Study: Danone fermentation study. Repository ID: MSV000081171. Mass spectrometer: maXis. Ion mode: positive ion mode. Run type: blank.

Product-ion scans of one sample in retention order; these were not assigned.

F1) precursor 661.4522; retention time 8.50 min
picco 87.047: 2
picco 90.978: 2
picco 99.081: 3
picco 184.801: 2
picco 184.888: 4
picco 206.140: 3
picco 235.164: 2
picco 252.877: 3
picco 264.737: 2
picco 305.695: 2
picco 320.867: 4
picco 347.791: 2
picco 401.239: 2
picco 456.830: 3
picco 547.845: 2
picco 601.056: 2
picco 623.759: 2
picco 645.138: 2
picco 650.466: 2
picco 658.978: 5
picco 659.481: 9
picco 661.453: 100

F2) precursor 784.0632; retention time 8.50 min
picco 81.032: 21
picco 99.080: 12
picco 117.090: 46
picco 158.960: 10
picco 175.134: 26
picco 186.120: 22
picco 226.949: 13
picco 233.175: 24
picco 281.120: 10
picco 337.104: 12
picco 388.849: 10
picco 429.284: 12
picco 515.942: 10
picco 534.382: 10
picco 560.595: 11
picco 612.344: 11
picco 621.421: 14
picco 758.545: 11
picco 774.552: 12
picco 780.506: 11
picco 781.525: 12
picco 784.056: 100

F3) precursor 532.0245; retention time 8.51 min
picco 85.067: 9
picco 90.975: 6
picco 158.965: 7
picco 184.887: 10
picco 190.920: 7
picco 191.062: 6
picco 226.839: 7
picco 226.952: 15
picco 248.090: 9
picco 256.963: 5
picco 284.812: 9
picco 329.258: 6
picco 360.932: 7
picco 385.214: 6
picco 415.938: 6
picco 449.393: 5
picco 507.830: 6
picco 515.367: 6
picco 529.400: 8
picco 530.021: 6
picco 530.357: 18
picco 532.025: 100

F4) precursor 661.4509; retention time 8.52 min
picco 117.094: 4
picco 158.127: 2
picco 184.884: 3
picco 226.888: 2
picco 226.955: 3
picco 235.161: 3
picco 252.875: 4
picco 309.214: 2
picco 320.866: 4
picco 322.739: 2
picco 388.850: 4
picco 403.287: 2
picco 456.839: 5
picco 522.898: 2
picco 568.773: 2
picco 616.235: 2
picco 620.076: 2
picco 640.931: 2
picco 658.980: 7
picco 659.469: 4
picco 659.510: 4
picco 661.452: 100

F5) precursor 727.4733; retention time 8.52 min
picco 87.042: 8
picco 99.084: 3
picco 149.135: 3
picco 158.965: 4
picco 184.886: 3
picco 200.123: 4
picco 218.923: 3
picco 226.949: 5
picco 229.136: 3
picco 252.876: 4
picco 337.108: 4
picco 361.273: 4
picco 420.872: 2
picco 524.813: 3
picco 675.949: 2
picco 686.458: 3
picco 723.752: 2
picco 724.830: 6
picco 725.006: 14
picco 725.141: 2
picco 725.510: 10
picco 727.471: 100

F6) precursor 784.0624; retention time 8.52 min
picco 117.090: 62
picco 118.095: 24
picco 128.956: 27
picco 158.965: 24
picco 167.057: 26
picco 175.139: 28
picco 184.887: 20
picco 186.127: 20
picco 200.951: 28
picco 215.140: 30
picco 226.953: 42
picco 244.165: 40
picco 252.873: 28
picco 302.697: 23
picco 447.188: 20
picco 545.362: 21
picco 621.440: 20
picco 719.486: 25
picco 763.853: 22
picco 775.572: 52
picco 776.550: 33
picco 784.056: 100

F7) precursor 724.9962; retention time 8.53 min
picco 79.041: 13
picco 87.044: 100
picco 184.886: 29
picco 191.148: 13
picco 200.131: 13
picco 226.948: 14
picco 264.932: 16
picco 337.094: 25
picco 361.271: 31
picco 411.366: 17
picco 576.331: 19
picco 669.080: 15
picco 685.432: 27
picco 687.456: 18
picco 704.471: 38
picco 704.978: 42
picco 705.473: 22
picco 705.939: 14
picco 713.723: 13
picco 721.651: 16
picco 722.477: 19
picco 724.998: 77

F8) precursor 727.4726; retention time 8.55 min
picco 87.044: 5
picco 90.975: 1
picco 117.090: 1
picco 200.122: 3
picco 203.125: 2
picco 229.140: 1
picco 258.161: 1
picco 261.169: 2
picco 287.184: 1
picco 337.093: 1
picco 531.308: 1
picco 652.457: 1
picco 675.460: 1
picco 704.471: 4
picco 704.971: 1
picco 724.472: 1
picco 724.805: 1
picco 724.904: 1
picco 724.995: 10
picco 725.431: 1
picco 725.499: 12
picco 727.471: 100

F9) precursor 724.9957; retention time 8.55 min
picco 87.043: 36
picco 184.890: 10
picco 226.947: 11
picco 261.169: 8
picco 291.227: 8
picco 313.191: 8
picco 352.805: 13
picco 352.902: 9
picco 355.249: 8
picco 361.270: 18
picco 364.256: 11
picco 484.283: 12
picco 666.480: 13
picco 675.449: 9
picco 681.973: 11
picco 704.475: 32
picco 704.976: 24
picco 719.469: 8
picco 721.514: 10
picco 722.588: 9
picco 723.480: 13
picco 724.993: 100

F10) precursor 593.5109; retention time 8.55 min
picco 123.041: 3
picco 158.965: 5
picco 162.074: 3
picco 183.100: 3
picco 184.891: 5
picco 217.079: 3
picco 226.952: 6
picco 226.976: 4
picco 250.877: 3
picco 252.878: 11
picco 310.307: 7
picco 320.861: 10
picco 331.229: 3
picco 384.718: 3
picco 386.421: 4
picco 482.773: 3
picco 524.306: 3
picco 537.302: 3
picco 546.281: 3
picco 591.353: 5
picco 591.594: 3
picco 593.511: 100

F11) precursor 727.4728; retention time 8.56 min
picco 87.044: 7
picco 128.954: 1
picco 198.084: 1
picco 203.127: 2
picco 229.141: 2
picco 287.186: 1
picco 320.851: 1
picco 361.272: 2
picco 524.839: 1
picco 676.451: 1
picco 681.477: 1
picco 686.439: 1
picco 704.471: 2
picco 704.977: 1
picco 724.013: 1
picco 724.513: 2
picco 724.796: 1
picco 724.992: 17
picco 725.080: 1
picco 725.149: 1
picco 725.494: 10
picco 727.473: 100

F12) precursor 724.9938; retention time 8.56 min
picco 81.033: 15
picco 87.044: 64
picco 117.089: 12
picco 184.891: 12
picco 226.951: 28
picco 255.156: 15
picco 284.155: 10
picco 287.197: 10
picco 319.206: 9
picco 337.100: 21
picco 531.313: 10
picco 555.865: 9
picco 623.424: 9
picco 649.411: 9
picco 676.460: 18
picco 704.455: 22
picco 704.895: 9
picco 704.967: 22
picco 705.464: 13
picco 722.486: 13
picco 723.482: 10
picco 724.995: 100

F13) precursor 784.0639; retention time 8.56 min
picco 117.086: 20
picco 140.078: 16
picco 158.964: 17
picco 216.152: 13
picco 233.175: 16
picco 303.203: 13
picco 331.225: 17
picco 331.722: 13
picco 346.785: 15
picco 365.138: 36
picco 438.259: 13
picco 554.397: 15
picco 709.518: 15
picco 724.145: 13
picco 728.503: 13
picco 735.486: 16
picco 737.497: 17
picco 751.010: 15
picco 776.056: 19
picco 779.513: 15
picco 780.504: 19
picco 784.061: 100

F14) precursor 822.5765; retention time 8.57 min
picco 158.972: 6
picco 175.133: 7
picco 216.924: 5
picco 226.949: 14
picco 301.219: 4
picco 371.251: 4
picco 403.996: 5
picco 457.767: 5
picco 612.407: 7
picco 757.950: 4
picco 785.515: 6
picco 786.541: 45
picco 787.044: 39
picco 787.542: 12
picco 787.988: 5
picco 788.047: 9
picco 816.692: 4
picco 817.504: 4
picco 820.284: 4
picco 820.593: 12
picco 820.918: 12
picco 822.569: 100

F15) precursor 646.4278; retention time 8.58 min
picco 140.066: 4
picco 158.964: 4
picco 177.123: 5
picco 184.888: 4
picco 186.124: 4
picco 215.163: 4
picco 226.955: 6
picco 263.079: 4
picco 264.175: 4
picco 293.701: 4
picco 295.187: 4
picco 337.100: 5
picco 348.807: 3
picco 355.243: 3
picco 388.836: 4
picco 580.820: 3
picco 594.900: 3
picco 600.950: 3
picco 623.422: 5
picco 643.947: 4
picco 644.465: 4
picco 646.428: 100

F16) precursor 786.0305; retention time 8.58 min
picco 117.090: 13
picco 158.967: 10
picco 200.953: 8
picco 213.748: 7
picco 216.925: 8
picco 226.948: 15
picco 244.164: 7
picco 315.197: 9
picco 340.755: 9
picco 362.938: 8
picco 365.136: 12
picco 389.248: 8
picco 447.295: 8
picco 449.100: 9
picco 606.137: 7
picco 764.877: 11
picco 776.053: 8
picco 783.056: 8
picco 783.189: 7
picco 784.061: 39
picco 784.445: 8
picco 786.037: 100

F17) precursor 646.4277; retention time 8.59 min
picco 99.081: 4
picco 157.122: 2
picco 175.134: 2
picco 184.889: 2
picco 206.144: 3
picco 226.950: 6
picco 235.164: 3
picco 271.998: 2
picco 317.080: 2
picco 337.101: 10
picco 365.141: 2
picco 404.751: 2
picco 415.233: 2
picco 511.319: 2
picco 555.133: 3
picco 594.430: 2
picco 623.437: 3
picco 623.926: 3
picco 643.482: 2
picco 643.960: 2
picco 644.453: 7
picco 646.429: 100

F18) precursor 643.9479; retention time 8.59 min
picco 101.097: 16
picco 117.096: 18
picco 122.057: 15
picco 200.950: 30
picco 204.925: 16
picco 216.927: 20
picco 298.913: 15
picco 336.936: 19
picco 337.104: 22
picco 338.118: 23
picco 409.105: 16
picco 448.824: 20
picco 530.695: 17
picco 623.424: 26
picco 624.453: 18
picco 640.405: 60
picco 640.901: 100
picco 641.330: 19
picco 641.398: 24
picco 641.422: 24
picco 642.433: 15
picco 643.952: 58

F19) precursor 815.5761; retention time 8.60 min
picco 99.081: 47
picco 226.946: 100
picco 233.059: 44
picco 244.157: 33
picco 247.827: 64
picco 265.276: 31
picco 409.266: 44
picco 415.795: 35
picco 438.298: 32
picco 496.321: 26
picco 496.851: 31
picco 583.389: 50
picco 612.415: 58
picco 641.427: 43
picco 657.350: 29
picco 699.976: 34
picco 786.505: 38
picco 786.554: 35
picco 787.033: 38
picco 788.061: 31
picco 813.098: 67
picco 813.599: 41

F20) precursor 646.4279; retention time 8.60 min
picco 99.081: 4
picco 115.078: 2
picco 158.963: 3
picco 235.164: 2
picco 242.913: 2
picco 250.884: 2
picco 252.882: 2
picco 264.177: 3
picco 295.183: 2
picco 323.223: 3
picco 327.818: 2
picco 337.103: 14
picco 574.894: 2
picco 581.863: 2
picco 601.018: 2
picco 623.426: 2
picco 642.636: 2
picco 643.458: 2
picco 643.934: 4
picco 643.961: 4
picco 644.450: 7
picco 646.427: 100

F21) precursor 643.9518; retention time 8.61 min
picco 86.106: 9
picco 90.974: 11
picco 99.079: 8
picco 140.066: 10
picco 200.947: 14
picco 206.141: 8
picco 226.949: 23
picco 233.179: 12
picco 235.166: 9
picco 258.164: 12
picco 264.183: 11
picco 346.781: 9
picco 366.311: 11
picco 487.326: 11
picco 598.159: 11
picco 611.391: 11
picco 623.438: 20
picco 640.409: 100
picco 640.908: 63
picco 641.398: 29
picco 641.429: 27
picco 643.957: 53

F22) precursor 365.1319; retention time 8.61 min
picco 90.976: 16
picco 158.963: 5
picco 161.019: 1
picco 170.026: 1
picco 182.891: 1
picco 184.889: 4
picco 204.911: 1
picco 226.952: 9
picco 243.102: 1
picco 250.919: 1
picco 252.872: 3
picco 320.840: 1
picco 363.150: 1
picco 363.242: 7
picco 365.135: 100

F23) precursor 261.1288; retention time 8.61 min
picco 107.967: 8
picco 113.058: 3
picco 159.110: 5
picco 164.928: 4
picco 175.830: 3
picco 184.896: 5
picco 220.115: 4
picco 245.155: 3
picco 261.128: 100

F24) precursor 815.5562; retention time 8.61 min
picco 117.092: 9
picco 158.966: 5
picco 184.890: 7
picco 226.951: 14
picco 254.953: 5
picco 267.184: 10
picco 273.186: 8
picco 287.167: 5
picco 346.785: 11
picco 371.256: 5
picco 467.306: 8
picco 544.951: 5
picco 634.602: 5
picco 728.508: 5
picco 777.529: 6
picco 786.021: 6
picco 786.536: 8
picco 787.036: 8
picco 789.225: 5
picco 795.534: 6
picco 813.582: 10
picco 815.561: 100

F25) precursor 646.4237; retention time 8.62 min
picco 115.076: 2
picco 117.088: 2
picco 133.086: 2
picco 157.129: 2
picco 215.174: 2
picco 222.164: 2
picco 226.121: 2
picco 226.952: 4
picco 322.220: 2
picco 337.102: 15
picco 365.137: 3
picco 429.289: 2
picco 465.960: 2
picco 603.102: 2
picco 623.441: 3
picco 624.423: 3
picco 643.524: 2
picco 643.947: 5
picco 644.449: 8
picco 644.744: 2
picco 644.900: 2
picco 646.431: 100

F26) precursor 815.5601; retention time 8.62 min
picco 99.081: 6
picco 184.889: 7
picco 226.953: 6
picco 252.276: 5
picco 264.263: 5
picco 305.873: 7
picco 320.870: 5
picco 325.894: 5
picco 346.789: 6
picco 364.262: 6
picco 380.748: 9
picco 438.300: 5
picco 505.346: 6
picco 522.885: 5
picco 525.353: 8
picco 563.379: 8
picco 669.969: 5
picco 791.536: 5
picco 812.969: 5
picco 813.094: 11
picco 813.587: 5
picco 815.553: 100

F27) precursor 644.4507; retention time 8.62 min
picco 137.106: 24
picco 158.967: 49
picco 190.926: 23
picco 216.922: 40
picco 221.120: 26
picco 226.952: 51
picco 235.151: 24
picco 264.183: 22
picco 297.160: 18
picco 310.308: 18
picco 337.101: 31
picco 505.261: 21
picco 570.745: 30
picco 580.493: 18
picco 601.512: 19
picco 640.909: 50
picco 641.423: 100
picco 641.939: 24
picco 642.434: 25
picco 642.523: 20
picco 642.579: 27
picco 644.451: 72

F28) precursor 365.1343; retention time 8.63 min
picco 89.060: 1
picco 90.977: 11
picco 91.970: 2
picco 128.954: 1
picco 129.949: 1
picco 158.963: 3
picco 162.899: 2
picco 162.992: 1
picco 184.859: 1
picco 184.888: 7
picco 185.887: 1
picco 226.950: 11
picco 233.913: 2
picco 252.883: 3
picco 253.868: 1
picco 258.889: 1
picco 307.105: 1
picco 309.111: 1
picco 322.977: 1
picco 363.082: 1
picco 363.250: 4
picco 365.135: 100

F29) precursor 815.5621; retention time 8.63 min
picco 87.043: 3
picco 117.090: 4
picco 157.126: 4
picco 213.107: 3
picco 216.922: 3
picco 226.948: 8
picco 233.174: 3
picco 247.830: 3
picco 264.182: 3
picco 313.194: 3
picco 342.733: 3
picco 380.245: 3
picco 441.304: 3
picco 641.437: 4
picco 679.449: 3
picco 729.013: 3
picco 737.496: 3
picco 786.542: 7
picco 813.083: 4
picco 813.536: 3
picco 813.612: 6
picco 815.563: 100

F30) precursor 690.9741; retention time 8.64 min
picco 87.025: 6
picco 87.045: 6
picco 120.989: 10
picco 158.967: 12
picco 184.887: 10
picco 186.121: 8
picco 190.897: 7
picco 226.947: 15
picco 252.872: 6
picco 264.182: 9
picco 283.261: 7
picco 337.112: 6
picco 352.807: 9
picco 410.374: 6
picco 441.302: 6
picco 516.907: 7
picco 552.514: 7
picco 556.775: 6
picco 623.688: 6
picco 687.808: 16
picco 689.454: 23
picco 690.970: 100

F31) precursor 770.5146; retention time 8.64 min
picco 101.095: 8
picco 158.963: 14
picco 215.145: 9
picco 217.167: 8
picco 224.878: 8
picco 226.951: 31
picco 270.964: 12
picco 343.217: 8
picco 388.859: 9
picco 398.300: 8
picco 431.066: 8
picco 504.834: 8
picco 513.366: 10
picco 631.897: 11
picco 744.494: 9
picco 745.168: 15
picco 748.029: 9
picco 748.486: 10
picco 766.672: 13
picco 767.230: 9
picco 768.995: 12
picco 770.509: 100

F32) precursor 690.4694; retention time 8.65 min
picco 111.077: 3
picco 157.122: 5
picco 177.124: 5
picco 206.124: 4
picco 206.153: 4
picco 216.918: 5
picco 226.948: 8
picco 231.969: 4
picco 284.813: 7
picco 323.716: 4
picco 352.898: 7
picco 353.802: 4
picco 354.882: 4
picco 459.302: 4
picco 500.871: 4
picco 535.747: 3
picco 624.841: 4
picco 687.134: 4
picco 687.997: 12
picco 688.088: 4
picco 688.885: 6
picco 690.471: 100

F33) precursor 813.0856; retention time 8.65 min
picco 99.080: 60
picco 117.092: 43
picco 157.117: 59
picco 184.887: 100
picco 186.122: 63
picco 191.130: 51
picco 226.953: 61
picco 273.163: 34
picco 342.776: 36
picco 376.844: 34
picco 409.275: 39
picco 554.370: 59
picco 622.427: 52
picco 641.435: 46
picco 661.483: 33
picco 670.471: 43
picco 727.462: 37
picco 728.462: 46
picco 730.820: 34
picco 795.549: 36
picco 811.561: 40
picco 813.079: 42

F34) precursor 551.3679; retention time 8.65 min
picco 87.044: 6
picco 90.974: 8
picco 165.926: 6
picco 191.032: 5
picco 213.109: 6
picco 229.065: 6
picco 235.732: 11
picco 239.008: 5
picco 242.083: 5
picco 260.166: 5
picco 286.921: 8
picco 295.272: 6
picco 298.347: 13
picco 343.226: 7
picco 346.794: 5
picco 429.268: 6
picco 438.887: 5
picco 499.443: 9
picco 518.594: 7
picco 549.485: 12
picco 549.527: 8
picco 551.373: 100

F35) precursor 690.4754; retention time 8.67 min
picco 90.976: 2
picco 101.061: 3
picco 219.994: 2
picco 226.954: 3
picco 264.191: 3
picco 282.828: 2
picco 352.805: 2
picco 352.895: 3
picco 358.831: 2
picco 362.925: 2
picco 401.228: 2
picco 417.267: 2
picco 420.889: 4
picco 489.778: 2
picco 505.341: 4
picco 549.492: 3
picco 669.460: 3
picco 674.007: 2
picco 687.881: 2
picco 687.994: 2
picco 688.498: 13
picco 690.471: 100

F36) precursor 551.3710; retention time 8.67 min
picco 90.974: 7
picco 117.091: 17
picco 158.961: 5
picco 170.968: 7
picco 190.899: 5
picco 302.856: 6
picco 313.279: 7
picco 321.226: 6
picco 365.126: 5
picco 414.045: 7
picco 461.404: 7
picco 462.650: 7
picco 484.410: 5
picco 497.595: 6
picco 503.143: 7
picco 504.659: 7
picco 528.003: 9
picco 531.335: 7
picco 549.336: 9
picco 549.408: 13
picco 549.491: 39
picco 551.373: 100

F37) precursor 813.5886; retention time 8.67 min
picco 117.089: 53
picco 150.128: 32
picco 175.133: 70
picco 215.145: 47
picco 226.949: 75
picco 233.178: 49
picco 273.186: 31
picco 313.197: 32
picco 314.208: 27
picco 336.925: 28
picco 379.239: 28
picco 385.259: 27
picco 389.251: 31
picco 409.770: 37
picco 438.293: 45
picco 488.328: 28
picco 498.884: 25
picco 691.473: 30
picco 790.384: 25
picco 796.565: 26
picco 805.574: 37
picco 813.580: 100

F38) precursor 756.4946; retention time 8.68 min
picco 87.044: 6
picco 99.082: 1
picco 200.125: 1
picco 216.924: 2
picco 226.952: 3
picco 241.103: 2
picco 287.192: 1
picco 337.104: 5
picco 533.316: 1
picco 661.447: 1
picco 690.593: 1
picco 690.630: 1
picco 704.476: 2
picco 704.976: 1
picco 733.496: 3
picco 734.009: 1
picco 734.512: 1
picco 754.019: 15
picco 754.169: 1
picco 754.447: 1
picco 754.513: 12
picco 756.495: 100

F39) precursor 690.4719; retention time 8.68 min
picco 99.082: 2
picco 206.139: 2
picco 215.170: 3
picco 216.922: 3
picco 226.951: 7
picco 252.866: 3
picco 261.174: 2
picco 322.233: 2
picco 337.092: 2
picco 352.005: 2
picco 415.297: 2
picco 470.995: 2
picco 489.780: 2
picco 524.359: 3
picco 556.857: 2
picco 621.416: 2
picco 643.455: 3
picco 655.618: 2
picco 687.490: 3
picco 687.995: 8
picco 688.493: 5
picco 690.470: 100

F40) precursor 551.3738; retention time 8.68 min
picco 137.133: 6
picco 175.129: 4
picco 184.882: 4
picco 226.954: 5
picco 257.002: 4
picco 298.341: 11
picco 299.351: 7
picco 302.241: 8
picco 311.710: 6
picco 322.974: 6
picco 337.089: 5
picco 346.790: 6
picco 386.474: 4
picco 389.269: 5
picco 410.762: 5
picco 481.045: 6
picco 497.339: 5
picco 517.422: 5
picco 549.346: 5
picco 549.399: 10
picco 549.490: 16
picco 551.367: 100

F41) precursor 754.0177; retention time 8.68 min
picco 81.031: 12
picco 87.043: 55
picco 90.978: 14
picco 158.969: 14
picco 200.951: 14
picco 226.948: 20
picco 229.144: 15
picco 233.169: 11
picco 337.107: 64
picco 414.778: 10
picco 417.249: 10
picco 526.876: 12
picco 530.350: 12
picco 532.314: 10
picco 614.760: 10
picco 705.481: 16
picco 711.021: 11
picco 733.487: 42
picco 733.989: 39
picco 734.504: 18
picco 751.540: 11
picco 754.013: 100

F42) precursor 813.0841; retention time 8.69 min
picco 90.978: 15
picco 117.091: 36
picco 158.961: 13
picco 175.135: 16
picco 186.125: 14
picco 215.142: 11
picco 216.932: 18
picco 226.951: 27
picco 271.149: 11
picco 389.251: 13
picco 407.301: 11
picco 438.295: 17
picco 447.290: 12
picco 468.318: 11
picco 554.374: 13
picco 558.564: 11
picco 561.358: 11
picco 670.960: 15
picco 807.667: 14
picco 809.490: 11
picco 811.117: 12
picco 813.084: 100

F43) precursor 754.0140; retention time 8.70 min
picco 81.032: 9
picco 87.044: 57
picco 160.120: 8
picco 162.998: 7
picco 216.932: 8
picco 226.950: 13
picco 311.854: 7
picco 337.108: 19
picco 362.279: 12
picco 408.934: 7
picco 417.244: 18
picco 478.846: 8
picco 488.314: 7
picco 532.315: 7
picco 601.401: 13
picco 704.995: 7
picco 705.481: 9
picco 712.477: 7
picco 733.489: 57
picco 733.992: 36
picco 747.485: 9
picco 754.021: 100

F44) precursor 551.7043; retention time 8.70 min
picco 81.031: 3
picco 90.978: 3
picco 117.096: 3
picco 157.104: 3
picco 216.919: 3
picco 227.240: 3
picco 254.987: 3
picco 258.998: 4
picco 299.364: 4
picco 337.115: 4
picco 354.828: 3
picco 354.890: 3
picco 355.907: 3
picco 368.906: 5
picco 401.943: 3
picco 408.243: 3
picco 439.750: 3
picco 548.340: 4
picco 549.250: 3
picco 549.322: 3
picco 549.486: 12
picco 551.709: 100

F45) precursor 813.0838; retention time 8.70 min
picco 117.091: 87
picco 175.134: 36
picco 204.074: 24
picco 226.949: 95
picco 244.169: 22
picco 273.174: 26
picco 284.809: 28
picco 331.650: 27
picco 448.307: 22
picco 488.320: 22
picco 496.829: 22
picco 525.358: 25
picco 541.832: 22
picco 545.368: 42
picco 648.096: 26
picco 679.457: 30
picco 690.487: 25
picco 728.472: 22
picco 809.026: 21
picco 809.527: 24
picco 810.624: 31
picco 813.086: 100

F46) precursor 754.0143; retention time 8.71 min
picco 87.044: 63
picco 145.083: 9
picco 203.129: 15
picco 214.136: 7
picco 216.928: 8
picco 226.950: 16
picco 229.146: 9
picco 258.159: 9
picco 319.210: 7
picco 337.100: 26
picco 357.194: 10
picco 506.707: 7
picco 704.470: 16
picco 704.974: 9
picco 733.489: 30
picco 733.999: 20
picco 734.490: 26
picco 735.001: 10
picco 735.497: 8
picco 751.531: 9
picco 752.051: 8
picco 754.013: 100

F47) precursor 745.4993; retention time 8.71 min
picco 87.044: 100
picco 117.088: 29
picco 145.083: 38
picco 158.962: 41
picco 184.891: 36
picco 200.119: 40
picco 200.950: 53
picco 226.950: 33
picco 247.845: 47
picco 258.165: 73
picco 282.972: 33
picco 324.869: 35
picco 362.944: 31
picco 403.264: 41
picco 406.865: 34
picco 419.248: 28
picco 438.806: 29
picco 509.126: 33
picco 601.522: 35
picco 729.200: 32
picco 743.523: 68
picco 743.583: 29

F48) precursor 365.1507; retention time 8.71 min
picco 90.977: 53
picco 91.981: 7
picco 92.979: 12
picco 128.953: 7
picco 158.966: 39
picco 159.964: 14
picco 164.927: 7
picco 184.886: 60
picco 222.979: 7
picco 226.953: 100
picco 227.952: 10
picco 245.243: 11
picco 252.884: 17
picco 264.123: 9
picco 318.870: 7
picco 320.855: 19
picco 362.232: 8
picco 363.204: 15
picco 363.247: 20

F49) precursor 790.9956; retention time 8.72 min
picco 117.093: 16
picco 184.884: 9
picco 204.003: 9
picco 216.919: 15
picco 326.842: 10
picco 352.802: 9
picco 379.914: 9
picco 488.872: 9
picco 659.818: 9
picco 677.707: 9
picco 734.488: 14
picco 747.451: 14
picco 748.496: 15
picco 756.493: 100
picco 756.995: 52
picco 757.497: 35
picco 757.990: 23
picco 764.882: 10
picco 787.028: 12
picco 787.547: 21
picco 788.529: 12
picco 789.023: 10

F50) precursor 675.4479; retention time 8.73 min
picco 157.123: 14
picco 177.116: 7
picco 215.176: 11
picco 226.951: 16
picco 258.106: 7
picco 264.177: 11
picco 318.364: 10
picco 337.107: 41
picco 353.139: 8
picco 365.131: 46
picco 366.130: 10
picco 392.883: 7
picco 404.909: 12
picco 429.285: 10
picco 496.844: 12
picco 505.877: 11
picco 537.499: 15
picco 640.920: 8
picco 672.978: 28
picco 673.465: 20
picco 673.567: 10
picco 675.448: 100

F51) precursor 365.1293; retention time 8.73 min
picco 80.946: 15
picco 90.977: 100
picco 158.966: 44
picco 175.140: 11
picco 184.887: 38
picco 185.887: 13
picco 198.993: 9
picco 226.950: 69
picco 227.280: 9
picco 227.958: 9
picco 243.077: 9
picco 298.972: 8
picco 320.866: 25
picco 322.162: 9
picco 344.056: 12
picco 347.165: 9
picco 362.247: 8
picco 363.182: 21
picco 363.242: 25

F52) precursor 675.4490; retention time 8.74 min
picco 107.967: 4
picco 115.075: 3
picco 157.124: 9
picco 184.889: 3
picco 200.125: 3
picco 206.142: 4
picco 226.952: 6
picco 264.159: 3
picco 293.208: 3
picco 337.111: 10
picco 365.138: 6
picco 472.894: 5
picco 531.394: 4
picco 537.493: 6
picco 538.486: 3
picco 613.360: 3
picco 631.415: 6
picco 632.392: 3
picco 672.976: 17
picco 673.402: 3
picco 673.470: 13
picco 675.450: 100

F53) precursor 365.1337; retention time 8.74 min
picco 90.977: 8
picco 158.963: 7
picco 184.885: 4
picco 226.955: 13
picco 229.007: 1
picco 243.075: 1
picco 248.965: 1
picco 252.867: 2
picco 279.079: 1
picco 294.933: 1
picco 299.024: 1
picco 362.240: 1
picco 363.248: 6
picco 365.135: 100

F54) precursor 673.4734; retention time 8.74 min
picco 81.030: 20
picco 99.080: 15
picco 158.967: 16
picco 184.893: 13
picco 200.954: 17
picco 226.961: 15
picco 346.785: 15
picco 352.887: 16
picco 472.893: 13
picco 548.728: 15
picco 573.373: 14
picco 652.436: 32
picco 652.946: 33
picco 669.436: 20
picco 669.777: 12
picco 669.935: 100
picco 670.438: 61
picco 670.969: 22
picco 671.317: 23
picco 671.438: 30
picco 671.525: 18
picco 673.476: 35

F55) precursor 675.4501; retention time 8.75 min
picco 99.079: 2
picco 157.129: 5
picco 184.890: 3
picco 282.832: 2
picco 291.187: 2
picco 293.197: 4
picco 337.111: 8
picco 362.929: 2
picco 365.137: 7
picco 404.918: 2
picco 438.182: 2
picco 454.843: 2
picco 537.484: 5
picco 538.495: 3
picco 631.398: 2
picco 640.901: 2
picco 641.426: 3
picco 652.463: 2
picco 672.971: 7
picco 673.482: 12
picco 673.558: 2
picco 675.450: 100

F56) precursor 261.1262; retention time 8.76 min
picco 90.980: 53
picco 134.061: 100
picco 149.055: 97
picco 180.057: 76
picco 188.118: 85
picco 217.146: 59

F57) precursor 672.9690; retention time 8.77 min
picco 81.035: 15
picco 106.951: 14
picco 175.957: 16
picco 184.892: 17
picco 200.953: 29
picco 206.147: 13
picco 263.254: 15
picco 295.200: 15
picco 329.139: 15
picco 337.109: 18
picco 580.845: 20
picco 600.234: 13
picco 635.374: 15
picco 642.431: 18
picco 646.429: 24
picco 652.962: 32
picco 669.436: 100
picco 669.939: 97
picco 670.436: 53
picco 670.959: 21
picco 671.455: 21
picco 672.976: 58

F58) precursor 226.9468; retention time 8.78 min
picco 90.976: 100
picco 158.963: 29
picco 179.988: 3

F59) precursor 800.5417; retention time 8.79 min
picco 99.080: 12
picco 115.076: 14
picco 158.964: 14
picco 200.950: 11
picco 226.948: 34
picco 280.182: 13
picco 346.805: 11
picco 349.276: 15
picco 430.920: 12
picco 447.302: 12
picco 453.056: 10
picco 498.899: 11
picco 777.035: 12
picco 782.878: 10
picco 796.557: 10
picco 797.502: 10
picco 797.583: 11
picco 797.639: 17
picco 798.059: 24
picco 798.583: 17
picco 798.649: 19
picco 800.534: 100

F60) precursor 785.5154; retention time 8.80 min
picco 87.045: 4
picco 101.094: 4
picco 120.970: 5
picco 158.964: 4
picco 184.890: 4
picco 200.953: 5
picco 226.950: 13
picco 242.927: 4
picco 243.942: 4
picco 287.182: 4
picco 365.132: 6
picco 430.909: 4
picco 583.895: 4
picco 756.500: 6
picco 756.998: 6
picco 762.523: 4
picco 763.012: 5
picco 763.849: 5
picco 764.529: 7
picco 783.039: 13
picco 783.535: 17
picco 785.515: 100

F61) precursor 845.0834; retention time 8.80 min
picco 77.062: 7
picco 200.952: 7
picco 226.950: 17
picco 268.960: 9
picco 365.147: 8
picco 684.635: 10
picco 808.013: 14
picco 813.381: 7
picco 815.567: 14
picco 822.904: 17
picco 832.448: 7
picco 841.239: 11
picco 841.579: 17
picco 841.678: 14
picco 841.773: 7
picco 841.913: 11
picco 842.271: 10
picco 842.633: 11
picco 842.679: 13
picco 843.111: 11
picco 843.553: 15
picco 845.084: 100

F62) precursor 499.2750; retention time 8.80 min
picco 90.975: 22
picco 158.962: 57
picco 161.022: 7
picco 184.890: 25
picco 226.949: 100
picco 272.967: 6
picco 284.817: 6
picco 296.982: 7
picco 298.230: 9
picco 320.855: 13
picco 330.999: 6
picco 333.106: 10
picco 333.335: 15
picco 346.983: 7
picco 359.245: 10
picco 362.923: 38
picco 365.137: 8
picco 496.302: 8
picco 496.342: 8
picco 497.287: 7
picco 497.371: 8
picco 499.271: 51

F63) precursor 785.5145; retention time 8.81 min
picco 87.045: 7
picco 156.092: 1
picco 226.951: 5
picco 255.158: 3
picco 316.206: 2
picco 352.837: 1
picco 362.926: 2
picco 365.136: 2
picco 447.896: 1
picco 546.741: 2
picco 742.358: 3
picco 749.915: 1
picco 762.505: 4
picco 763.504: 4
picco 763.842: 5
picco 764.034: 2
picco 764.176: 2
picco 782.687: 2
picco 783.036: 11
picco 783.545: 10
picco 783.674: 2
picco 785.514: 100
